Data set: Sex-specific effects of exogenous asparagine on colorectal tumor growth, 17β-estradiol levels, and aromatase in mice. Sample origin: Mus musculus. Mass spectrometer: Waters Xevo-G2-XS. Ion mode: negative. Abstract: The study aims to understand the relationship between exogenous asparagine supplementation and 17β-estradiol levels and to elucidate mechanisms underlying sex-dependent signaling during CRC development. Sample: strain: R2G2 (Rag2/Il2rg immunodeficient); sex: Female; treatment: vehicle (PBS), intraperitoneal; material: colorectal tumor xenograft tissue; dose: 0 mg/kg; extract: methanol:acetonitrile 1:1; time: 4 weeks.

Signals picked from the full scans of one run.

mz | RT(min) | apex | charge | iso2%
765.510 | 1.53 | 1.2e3 | - | -
818.574 | 1.53 | 1.1e3 | - | -
180.028 | 1.53 | 9.3e2 | - | -
233.151 | 1.54 | 1.6e3 | - | -
857.504 | 1.54 | 1.3e3 | 1 | -
846.640 | 1.54 | 1.0e3 | - | -
850.589 | 1.54 | 2.9e3 | - | -
859.522 | 1.54 | 1.6e3 | - | -
877.577 | 1.55 | 3.4e3 | - | -
895.578 | 1.55 | 1.3e3 | 1 | -
712.622 | 1.55 | 1.3e3 | - | -
1045.620 | 1.55 | 1.2e3 | - | -
965.563 | 1.55 | 1.0e3 | - | -
918.594 | 1.55 | 9.6e2 | - | -
287.087 | 1.55 | 5.4e3 | - | -
304.077 | 1.55 | 1.4e3 | - | -
713.634 | 1.55 | 1.4e3 | - | -
788.555 | 1.55 | 1.3e3 | - | -
831.484 | 1.55 | 9.8e2 | - | -
683.591 | 1.55 | 9.6e2 | - | -
862.590 | 1.56 | 4.4e3 | 1 | -
191.017 | 1.56 | 4.4e3 | - | -
813.578 | 1.56 | 1.5e3 | - | -
783.526 | 1.56 | 9.5e2 | - | -
899.554 | 1.56 | 9.2e2 | - | -
860.576 | 1.57 | 4.0e3 | - | -
710.622 | 1.57 | 1.1e3 | - | -
437.264 | 1.57 | 6.7e3 | 1 | -
806.591 | 1.57 | 1.8e3 | - | -
894.620 | 1.57 | 1.5e3 | - | -
867.628 | 1.57 | 1.1e3 | - | -
435.249 | 1.58 | 2.4e3 | - | -
944.713 | 1.58 | 2.0e3 | - | -
265.143 | 1.58 | 4.5e3 | 1 | -
780.586 | 1.58 | 2.3e3 | - | -
882.615 | 1.58 | 1.9e3 | - | -
946.727 | 1.58 | 1.6e3 | - | -
248.580 | 1.58 | 1.1e3 | - | -
742.538 | 1.59 | 5.6e3 | - | -
113.023 | 1.59 | 2.0e3 | - | -
